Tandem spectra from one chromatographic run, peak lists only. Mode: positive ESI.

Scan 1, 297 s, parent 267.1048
MZ | Int.
----- | -----
155.0459 | 23
181.0777 | 33
196.0968 | 26
203.9376 | 45
207.0915 | 32
207.1345 | 33
208.0954 | 30
211.0761 | 24
211.1559 | 38
227.9371 | 24
251.0847 | 35
252.0904 | 100
253.0916 | 29
265.1975 | 26

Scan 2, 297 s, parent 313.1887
MZ | Int.
----- | -----
149.1163 | 35
162.0692 | 36
165.0947 | 43
185.1059 | 43
207.1011 | 32
211.1307 | 30
223.0915 | 32
227.0974 | 40
237.1406 | 45
267.0770 | 33
271.1523 | 100
271.1822 | 32
272.1562 | 38
278.3467 | 30

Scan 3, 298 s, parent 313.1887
MZ | Int.
----- | -----
98.9736 | 35
132.0716 | 22
164.0500 | 23
165.0908 | 23
186.0367 | 24
196.1036 | 33
199.1319 | 22
237.1393 | 31
239.1166 | 38
249.0406 | 25
271.1509 | 100
272.1591 | 34
279.1902 | 24
295.1789 | 23

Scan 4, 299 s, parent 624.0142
MZ | Int.
----- | -----
331.9526 | 3
393.9713 | 2
413.9785 | 2
415.9696 | 3
455.9912 | 2
475.9940 | 4
477.9873 | 6
540.0068 | 13
541.0061 | 2
558.0183 | 5
622.0294 | 100

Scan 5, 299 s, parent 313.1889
MZ | Int.
----- | -----
98.9753 | 23
116.0598 | 19
131.0884 | 17
133.0803 | 19
155.0656 | 17
185.1047 | 23
192.1122 | 22
195.0616 | 19
212.0641 | 18
213.1147 | 20
271.1524 | 100
274.0965 | 27
286.0930 | 18
311.0933 | 24

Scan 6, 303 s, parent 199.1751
MZ | Int.
----- | -----
98.9743 | 100
105.0306 | 14
111.0765 | 13
113.9982 | 13
115.9643 | 14
118.9687 | 13
125.0239 | 13
130.0793 | 13
145.0333 | 13
157.0769 | 14
157.9752 | 20
173.0514 | 21
191.0606 | 20
195.0864 | 13

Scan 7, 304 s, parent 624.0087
MZ | Int.
----- | -----
351.9646 | 2
393.9693 | 4
415.9737 | 2
455.9857 | 2
475.9932 | 3
477.9902 | 3
540.0054 | 10
541.0110 | 2
558.0170 | 3
622.0297 | 100

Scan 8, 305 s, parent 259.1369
MZ | Int.
----- | -----
98.9730 | 11
116.9874 | 8
132.0672 | 7
145.0762 | 8
157.0749 | 8
158.0818 | 15
170.0832 | 9
171.0941 | 28
172.1001 | 18
173.1089 | 100
174.1131 | 10
184.0995 | 11
213.1388 | 16
214.1433 | 7

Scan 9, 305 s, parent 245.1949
MZ | Int.
----- | -----
92.0635 | 34
119.0616 | 49
131.0618 | 47
131.9001 | 41
132.0687 | 89
133.0777 | 36
133.0964 | 33
145.0760 | 100
145.1028 | 33
146.0811 | 67
168.0782 | 33
185.0975 | 38
185.1039 | 43
186.0854 | 44

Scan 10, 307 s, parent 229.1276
MZ | Int.
----- | -----
144.0690 | 13
145.0768 | 15
146.0837 | 13
158.0838 | 14
159.0911 | 11
169.0761 | 17
171.0930 | 100
172.0994 | 77
185.1087 | 11
186.1158 | 98
187.1190 | 12
196.0994 | 19
197.1058 | 11
211.1253 | 32

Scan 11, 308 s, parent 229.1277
MZ | Int.
----- | -----
144.0692 | 7
145.0774 | 8
146.0821 | 8
158.0828 | 7
171.0929 | 100
172.1003 | 88
173.1032 | 11
181.0770 | 10
185.1096 | 15
186.1170 | 84
187.1212 | 16
196.1004 | 13
211.1240 | 30
214.1101 | 7

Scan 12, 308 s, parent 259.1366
MZ | Int.
----- | -----
98.9737 | 22
132.0676 | 9
133.0483 | 9
145.0757 | 9
157.0777 | 16
158.0808 | 8
169.0736 | 10
171.0907 | 36
172.0987 | 26
173.1076 | 100
174.1113 | 17
183.0914 | 12
213.1394 | 23
229.1684 | 8

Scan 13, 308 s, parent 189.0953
MZ | Int.
----- | -----
58.0594 | 13
109.9665 | 12
118.0588 | 12
119.0578 | 22
132.0683 | 39
132.9601 | 22
134.0572 | 18
136.0362 | 14
145.0736 | 38
157.0804 | 17
158.0739 | 12
159.0925 | 100
160.0935 | 18
168.0602 | 12

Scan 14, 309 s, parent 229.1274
MZ | Int.
----- | -----
137.0974 | 19
146.0819 | 15
170.0875 | 16
171.0937 | 82
172.0987 | 100
173.0993 | 26
181.0781 | 21
182.0842 | 17
185.1058 | 19
186.1163 | 90
187.1220 | 26
196.1015 | 48
198.1062 | 16
211.1218 | 41

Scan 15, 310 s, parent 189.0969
MZ | Int.
----- | -----
91.0512 | 12
104.9940 | 12
113.0068 | 11
119.0617 | 24
131.0611 | 32
132.0679 | 47
133.9291 | 11
145.0740 | 21
146.0146 | 13
159.0902 | 100
160.0940 | 23
165.0242 | 13
167.0896 | 11
187.0838 | 24

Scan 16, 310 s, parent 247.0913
MZ | Int.
----- | -----
98.0382 | 12
98.9797 | 12
100.9860 | 12
102.0340 | 16
119.0613 | 67
129.0444 | 100
130.0447 | 33
132.0730 | 15
147.0538 | 15
174.0993 | 14
175.0844 | 12
184.0941 | 17
220.0889 | 41
245.1974 | 19

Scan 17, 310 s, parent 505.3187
MZ | Int.
----- | -----
149.0232 | 89
157.0803 | 81
196.1238 | 98
213.0555 | 87
215.7956 | 83
261.1555 | 94
279.0568 | 81
281.1820 | 89
281.9343 | 83
324.0051 | 86
338.1150 | 100
354.8223 | 83
356.0723 | 89
503.3747 | 95

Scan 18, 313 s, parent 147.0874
MZ | Int.
----- | -----
92.0479 | 3
104.0497 | 5
119.0591 | 12
121.0251 | 2
131.0607 | 50
132.0683 | 100
133.0706 | 4

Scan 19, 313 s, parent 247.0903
MZ | Int.
----- | -----
120.0688 | 47
129.0426 | 72
132.0644 | 100
142.9406 | 47
145.0223 | 62
146.0890 | 58
149.0239 | 70
154.0272 | 47
155.0111 | 48
159.0861 | 63
160.9900 | 59
185.1087 | 89
205.0513 | 51
241.0035 | 53

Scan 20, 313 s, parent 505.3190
MZ | Int.
----- | -----
149.0270 | 64
155.0581 | 60
235.0883 | 63
239.1056 | 57
262.9784 | 56
281.1837 | 100
297.0587 | 58
303.0853 | 64
315.0779 | 60
352.2799 | 60
362.1530 | 56
435.1764 | 67
460.2898 | 59
503.2630 | 74

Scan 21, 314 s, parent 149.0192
MZ | Int.
----- | -----
60.0599 | 3
85.9314 | 3
102.9905 | 3
104.0500 | 9
106.0054 | 3
119.0608 | 15
124.9192 | 3
131.0602 | 52
132.0119 | 3
132.0684 | 100
133.0710 | 22
134.0717 | 3
144.9231 | 3
147.0918 | 30

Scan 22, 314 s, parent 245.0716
MZ | Int.
----- | -----
119.0600 | 100
125.0995 | 43
129.0446 | 61
129.0591 | 47
147.8923 | 40
159.0867 | 97
169.0727 | 52
176.1124 | 44
181.0814 | 43
183.0928 | 82
193.1221 | 42
199.1149 | 44
225.1422 | 44
243.1492 | 47

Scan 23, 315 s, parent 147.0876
MZ | Int.
----- | -----
104.0501 | 3
105.0520 | 2
119.0602 | 12
120.0640 | 3
131.0601 | 40
132.0688 | 100
133.0708 | 6

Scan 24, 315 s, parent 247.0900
MZ | Int.
----- | -----
99.9794 | 55
126.1003 | 64
129.0438 | 89
131.0580 | 86
134.9413 | 51
146.0145 | 63
169.0747 | 53
169.1006 | 62
189.0484 | 55
195.1004 | 61
197.0998 | 57
202.0666 | 100
229.0750 | 64
245.2039 | 52

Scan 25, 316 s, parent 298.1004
MZ | Int.
----- | -----
95.0836 | 48
98.9737 | 100
125.0618 | 51
145.1018 | 74
153.0891 | 52
171.1184 | 48
183.0945 | 57
186.0365 | 46
195.1170 | 67
211.0878 | 61
236.1560 | 46
265.1336 | 46
281.1303 | 48
293.2036 | 46

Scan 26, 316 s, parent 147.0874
MZ | Int.
----- | -----
92.0470 | 2
104.0478 | 3
118.0541 | 2
119.0603 | 17
128.1383 | 2
131.0600 | 41
132.0686 | 100
133.0736 | 9

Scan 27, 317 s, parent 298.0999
MZ | Int.
----- | -----
60.9883 | 57
123.0759 | 85
131.0040 | 59
131.0905 | 63
146.1106 | 55
182.1056 | 58
220.0757 | 55
221.0030 | 78
237.1253 | 59
259.1676 | 58
271.0994 | 100
271.9409 | 54
273.1457 | 56
283.1745 | 84

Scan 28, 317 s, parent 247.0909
MZ | Int.
----- | -----
69.9674 | 43
82.0514 | 42
107.0497 | 43
107.1072 | 55
119.0592 | 58
125.0284 | 47
129.0453 | 100
131.0589 | 53
157.0691 | 67
162.1172 | 44
167.9167 | 59
177.9089 | 58
180.9241 | 50
190.0724 | 42

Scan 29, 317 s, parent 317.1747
MZ | Int.
----- | -----
146.0866 | 18
171.0946 | 31
173.1100 | 93
174.1150 | 22
185.1068 | 31
213.1382 | 24
257.1101 | 23
271.1348 | 18
271.1809 | 54
272.1850 | 18
273.1150 | 100
274.1126 | 19
301.1084 | 20
315.1701 | 21

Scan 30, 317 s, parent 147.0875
MZ | Int.
----- | -----
92.0476 | 3
104.0481 | 6
105.0558 | 2
119.0598 | 9
131.0605 | 47
132.0680 | 100
133.0722 | 10

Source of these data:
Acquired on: impact
Preparation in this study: Sea surface water extracted on C18 or carbon solid phase; aerosol collected as sea spray; injections of 5-20 uL; reversed-phase LC on Bruker maXis Impact QTOF.
Material: sea spray aerosol
Extract: aerosol headspace collection
Method: injection 10 uL
Title: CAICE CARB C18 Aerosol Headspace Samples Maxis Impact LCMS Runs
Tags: CAICE
Accession: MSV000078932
